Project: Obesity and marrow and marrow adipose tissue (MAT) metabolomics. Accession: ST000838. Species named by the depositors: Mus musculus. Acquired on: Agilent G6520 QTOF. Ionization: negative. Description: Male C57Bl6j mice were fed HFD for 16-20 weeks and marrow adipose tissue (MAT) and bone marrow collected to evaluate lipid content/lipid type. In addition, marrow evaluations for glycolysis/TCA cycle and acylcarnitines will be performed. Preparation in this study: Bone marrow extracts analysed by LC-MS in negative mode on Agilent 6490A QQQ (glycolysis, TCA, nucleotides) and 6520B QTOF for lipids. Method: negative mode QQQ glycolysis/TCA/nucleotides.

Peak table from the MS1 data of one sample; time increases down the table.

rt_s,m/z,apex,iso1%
1646,209.067,1.2e3,-
1646,458.225,9.0e2,-
1647,194.912,9.7e2,-
1647,321.208,8.6e2,-
1647,639.329,8.2e2,-
1647,377.090,7.5e2,-
1649,459.311,1.2e3,-
1649,543.291,9.8e2,-
1649,330.083,7.9e2,-
1649,636.355,7.6e2,-
1650,661.374,1.1e3,-
1650,269.249,8.7e2,-
1650,448.269,8.6e2,-
1650,328.021,7.9e2,-
1650,318.150,7.8e2,-
1651,390.131,1.1e3,-
1651,518.286,1.1e3,-
1651,291.101,9.8e2,-
1651,360.149,9.3e2,-
1651,583.335,8.4e2,-
1651,309.106,8.1e2,-
1651,368.887,7.8e2,-
1652,174.061,1.1e3,-
1652,665.337,9.8e2,-
1653,531.310,1.2e3,-
1653,485.267,1.2e3,-
1653,285.050,8.0e2,-
1653,134.866,7.3e2,-
1653,592.329,7.0e2,-
1653,230.920,6.8e2,-
1654,476.330,1.2e3,-
1654,432.265,1.2e3,-
1654,753.381,1.1e3,-
1654,331.923,1.0e3,-
1654,348.880,9.2e2,-
1654,420.237,8.7e2,-
1655,177.043,1.1e3,-
1655,459.308,1.1e3,-
1655,252.979,1.0e3,-
1655,544.301,8.7e2,-
1655,275.223,7.6e2,-
1656,317.093,1.2e3,-
1656,380.910,7.5e2,-
1656,297.028,6.8e2,-
1657,356.997,1.2e3,-
1657,390.127,8.8e2,-
1657,468.250,7.5e2,-
1658,458.226,9.7e2,-
1658,312.174,8.6e2,-
1658,728.364,7.0e2,-
1658,347.214,6.8e2,-
1659,500.270,1.1e3,-
1659,270.900,1.0e3,-
1659,431.185,9.2e2,-
1660,475.286,1.1e3,-
1660,270.936,7.1e2,-
1661,432.259,8.6e2,-
1661,638.334,6.7e2,-
1662,477.274,1.0e3,-
1662,545.299,9.9e2,-
1662,518.293,8.0e2,-
1663,194.908,1.3e3,-
1663,297.155,1.3e3,-
1663,334.145,6.9e2,-
1664,445.249,1.3e3,-
1664,460.238,1.0e3,-
1664,544.307,9.6e2,-
1664,511.279,8.5e2,-
1664,664.346,8.4e2,-
1664,289.096,8.3e2,-
1664,128.036,7.5e2,-
1664,548.296,7.0e2,-
1664,330.087,6.9e2,-
1664,506.288,6.9e2,-
1665,352.861,1.0e3,-
1665,618.339,6.7e2,-
1666,435.284,1.0e3,-
1666,332.142,8.7e2,-
1666,636.362,8.5e2,-
1666,348.883,8.4e2,-
1666,290.069,7.2e2,-
1666,416.150,6.7e2,-
1667,471.259,1.2e3,-
1667,309.102,8.9e2,-
1667,448.266,7.5e2,-
1668,156.947,1.1e3,-
1668,194.914,9.9e2,-
1668,235.925,8.3e2,-
1668,214.916,8.0e2,-
1669,450.307,8.1e2,-
1669,309.106,7.9e2,-
1669,450.108,7.5e2,-
1670,532.310,1.1e3,55
1670,480.975,9.4e2,-
1670,665.336,8.9e2,-
1670,328.966,8.9e2,-
1671,390.131,1.2e3,-
1671,375.182,7.4e2,-
1672,491.281,1.1e3,-
1672,464.274,8.3e2,-
1672,675.351,8.1e2,45
1672,500.270,7.6e2,-
1673,214.917,8.3e2,-
1673,196.996,7.8e2,-
1673,343.108,7.3e2,-
1673,405.000,7.2e2,-
1674,360.145,9.9e2,-
1674,460.234,8.9e2,-
1674,404.993,7.1e2,-
1674,297.028,7.0e2,-
1675,329.926,8.7e2,-
1675,330.087,8.5e2,-
1675,459.207,7.3e2,-
1676,341.038,1.2e3,-
1676,477.274,1.1e3,-
1676,415.181,9.5e2,-
1676,500.259,8.6e2,-
1677,471.264,8.6e2,-
1677,528.292,7.5e2,-
1677,683.344,6.7e2,-
1678,514.291,1.0e3,-
1678,263.061,9.7e2,-
1678,545.291,8.7e2,-
1679,367.887,8.6e2,-
1679,459.308,8.6e2,-
1679,753.386,7.7e2,-
1680,194.910,1.3e3,-
1680,729.366,1.0e3,-
1680,219.850,8.1e2,-
1682,432.268,1.3e3,-
1682,435.278,8.5e2,-
1682,579.334,8.2e2,-
1682,333.111,7.1e2,-
1682,591.324,6.7e2,-
1683,275.108,1.1e3,-
1683,516.284,1.1e3,-
1683,191.022,7.2e2,-
1684,663.352,1.2e3,-
1684,681.348,8.5e2,-
1684,544.294,7.7e2,-
1685,209.066,1.2e3,-
1685,390.255,1.2e3,-
1685,259.818,9.1e2,-
1685,339.201,8.0e2,-
1685,474.846,7.9e2,-
1686,338.897,1.1e3,-
1686,367.066,9.7e2,-
1687,263.058,1.2e3,-
1687,309.105,9.5e2,-
1687,464.268,9.3e2,-
1687,763.340,7.7e2,-
1687,417.186,7.4e2,-
1687,419.277,7.3e2,-
1688,372.139,9.8e2,-
1688,500.269,9.7e2,-
1688,290.070,8.5e2,-
1688,494.977,7.5e2,-
1689,291.098,9.2e2,-
1689,511.284,8.1e2,-
1689,193.057,7.6e2,-
1690,623.326,1.1e3,-
1690,605.351,8.0e2,-
1690,416.143,7.9e2,-
1690,171.138,7.3e2,-
1691,194.908,1.1e3,-
1691,329.927,9.5e2,-
1691,528.287,9.2e2,-
1691,285.050,8.1e2,-
1691,332.131,8.1e2,-
1691,380.909,7.6e2,-
1691,583.332,7.3e2,-
1691,408.282,7.1e2,-
1692,471.260,1.0e3,-
1692,460.241,1.0e3,-
1692,356.996,1.0e3,-
1692,637.348,9.6e2,-
1692,344.987,8.7e2,-
1693,334.142,8.5e2,-
1693,199.807,8.1e2,-
1693,476.309,7.4e2,-
1694,360.146,1.0e3,-
1694,518.282,9.7e2,-
1695,195.036,9.0e2,-
1695,191.022,7.9e2,-
1695,459.280,7.6e2,-
1696,422.233,8.0e2,-
1696,174.064,7.2e2,-
1696,318.150,6.9e2,-
1697,699.361,9.9e2,-
1697,193.054,8.9e2,-
1697,617.348,8.5e2,-
1697,196.997,7.1e2,-
1697,448.267,6.7e2,-
1698,358.159,8.7e2,-
1699,514.286,1.0e3,-
1699,545.295,9.6e2,-
1699,519.280,8.5e2,-
1699,435.282,8.1e2,-
1699,297.031,7.0e2,-
1700,352.861,8.6e2,-
1700,477.269,7.5e2,-
1700,423.088,7.2e2,-
1701,374.144,7.6e2,-
1701,395.872,7.4e2,-
1702,500.257,7.9e2,-
1702,297.154,7.7e2,-
1702,272.889,6.8e2,-
1703,446.239,1.2e3,-
1703,586.343,9.8e2,-
1703,636.359,9.2e2,-
1704,318.065,8.7e2,-
1704,432.266,8.4e2,-
1704,494.972,8.1e2,-
1704,136.889,7.8e2,-
1704,193.058,6.9e2,-
1705,471.264,1.0e3,-
1705,543.294,8.8e2,-
1705,435.292,8.0e2,-
1705,235.924,7.3e2,-
1706,419.213,9.8e2,-
1706,447.264,9.6e2,-
1707,434.299,1.2e3,-
1707,532.314,1.0e3,-
1707,431.185,9.1e2,-
1707,318.153,7.6e2,-
1708,474.253,1.1e3,-
1708,328.962,9.4e2,-
1708,293.181,9.1e2,-
1708,214.915,7.9e2,-
1709,591.333,9.8e2,-
1710,527.281,1.1e3,-
1710,431.181,9.8e2,-
1710,263.062,8.4e2,-
1710,340.038,7.9e2,-
1710,511.283,7.3e2,-
1711,328.020,8.3e2,-
1712,294.890,9.2e2,-
1712,157.125,8.6e2,-
1712,532.309,7.3e2,-
1712,397.868,6.9e2,-
1713,250.049,9.1e2,-
1715,390.133,1.1e3,-
1715,500.261,8.3e2,-
1715,477.275,8.1e2,-
1715,753.381,7.6e2,-
1716,637.346,1.2e3,-
1716,331.923,1.2e3,-
1716,418.238,9.1e2,-
1716,330.086,8.8e2,-
1716,415.185,8.6e2,-
1717,449.293,1.3e3,-
1717,249.977,8.6e2,-
1717,546.311,8.1e2,-
1717,367.890,7.5e2,-
1717,422.233,7.2e2,-
1718,263.058,9.8e2,-
1718,195.036,9.8e2,-
1718,174.062,8.9e2,-
1718,340.040,7.7e2,-
1718,196.995,7.2e2,-
1718,459.308,7.0e2,-
1719,194.911,1.2e3,-
1719,416.275,9.0e2,-
1719,171.139,8.2e2,-
1719,544.306,6.9e2,-
1719,765.349,6.8e2,-
1720,332.135,7.4e2,-
1721,293.895,1.1e3,-
1721,445.240,9.3e2,-
1721,475.288,8.6e2,-
1722,233.061,1.1e3,-
1722,391.121,8.9e2,-
1722,318.071,7.4e2,-
1723,446.243,1.1e3,-
1723,471.259,9.4e2,-
1723,287.064,7.3e2,-
1723,196.998,6.7e2,-
1724,727.364,1.1e3,-
1724,415.180,8.6e2,-
1724,291.095,8.3e2,-
1724,581.361,8.1e2,-
1724,194.988,7.2e2,-
1725,664.339,7.8e2,-
1725,514.287,7.5e2,-
1725,605.343,7.3e2,-
1725,272.892,7.2e2,-
1726,294.893,1.1e3,-
1726,623.324,1.0e3,-
1726,157.124,8.4e2,-
1726,250.047,7.6e2,-
1727,433.177,7.2e2,-
1727,438.968,6.9e2,-
1728,270.901,1.1e3,-
1728,460.237,8.3e2,-
1728,408.280,7.1e2,-
1728,368.888,7.0e2,-
1728,235.927,6.9e2,-
1729,193.056,8.8e2,-
1729,285.105,8.4e2,-
1729,297.153,8.2e2,-
1729,581.368,7.6e2,-
1730,265.152,1.1e3,-
1730,516.287,9.4e2,-
1730,306.065,7.3e2,-
1731,346.093,9.5e2,-
1731,500.268,7.5e2,-
1732,419.220,9.2e2,-
1732,348.887,8.9e2,-
1732,422.228,7.4e2,-
1732,591.328,7.3e2,-
1733,136.892,9.0e2,-
1733,329.929,8.6e2,-
1733,291.101,8.3e2,-
1733,343.109,7.5e2,-
1733,753.389,7.1e2,-
1733,435.287,7.0e2,-
1734,331.928,9.6e2,-
1734,519.275,8.1e2,-
1735,518.286,1.1e3,-
1735,293.894,1.1e3,-
1735,263.062,9.3e2,-
1735,275.109,8.7e2,-
1735,423.090,7.8e2,-
1735,318.074,6.7e2,-
1736,532.309,9.4e2,-
1737,415.182,9.5e2,-
1737,485.270,8.7e2,-
1737,391.126,8.5e2,-
1737,235.924,8.3e2,-
1737,729.363,7.8e2,-
1737,281.249,7.4e2,-
1738,358.160,8.0e2,-
1738,681.352,7.4e2,-
1739,442.870,9.9e2,-
1739,499.286,8.8e2,-
1740,356.998,1.0e3,-
1740,377.090,7.0e2,-
1741,500.263,8.1e2,-
1741,664.338,7.8e2,-
1741,445.240,7.6e2,-
1741,581.360,6.7e2,-
1742,516.283,9.4e2,-
1742,196.996,6.7e2,-
1743,663.349,9.9e2,-
1743,499.278,8.6e2,-
1743,460.244,8.1e2,-
1743,260.923,7.9e2,-
1744,446.239,1.2e3,-
1744,459.217,7.9e2,-
1745,174.059,7.1e2,-
1746,317.095,1.2e3,-
1746,372.136,8.2e2,-
1746,432.268,7.6e2,-
1747,191.022,1.0e3,-
1747,419.222,8.8e2,-
1747,475.283,8.0e2,-
1747,623.329,7.2e2,-
1747,438.967,7.0e2,-
1748,490.285,1.3e3,-
1748,504.294,1.2e3,-
1748,491.269,1.1e3,-
1748,460.236,8.0e2,-
1748,289.100,7.7e2,-
1748,297.157,7.6e2,-
1748,546.312,7.3e2,-
1748,346.098,1.1e3,-
1748,171.140,8.5e2,-
1748,753.383,7.6e2,-
1748,605.344,6.7e2,-
1749,195.035,1.1e3,-
1749,532.316,7.6e2,-
1749,287.064,7.5e2,-
1750,530.317,1.2e3,-
1750,208.074,1.2e3,-
1750,156.947,9.5e2,-
1750,367.888,8.0e2,-
1750,416.276,7.1e2,-
1750,422.228,7.0e2,-
1751,309.103,9.6e2,-
1751,434.299,8.6e2,-
1752,356.995,9.3e2,-
1752,404.997,8.2e2,-
1752,290.076,6.8e2,-
1753,499.279,9.4e2,-
1753,514.285,7.5e2,-
1754,491.276,7.9e2,-
1754,297.152,7.9e2,-
1754,340.040,7.3e2,-
1754,488.969,6.8e2,-
1755,447.268,9.5e2,-
1755,136.890,7.3e2,-
1755,484.237,6.9e2,-
1756,309.106,9.9e2,-
1756,281.251,9.3e2,-
1756,511.285,7.9e2,-
1757,514.295,8.7e2,-
1757,359.107,7.0e2,-
1758,504.284,1.3e3,-
1758,390.132,1.2e3,-
1758,445.235,9.4e2,-
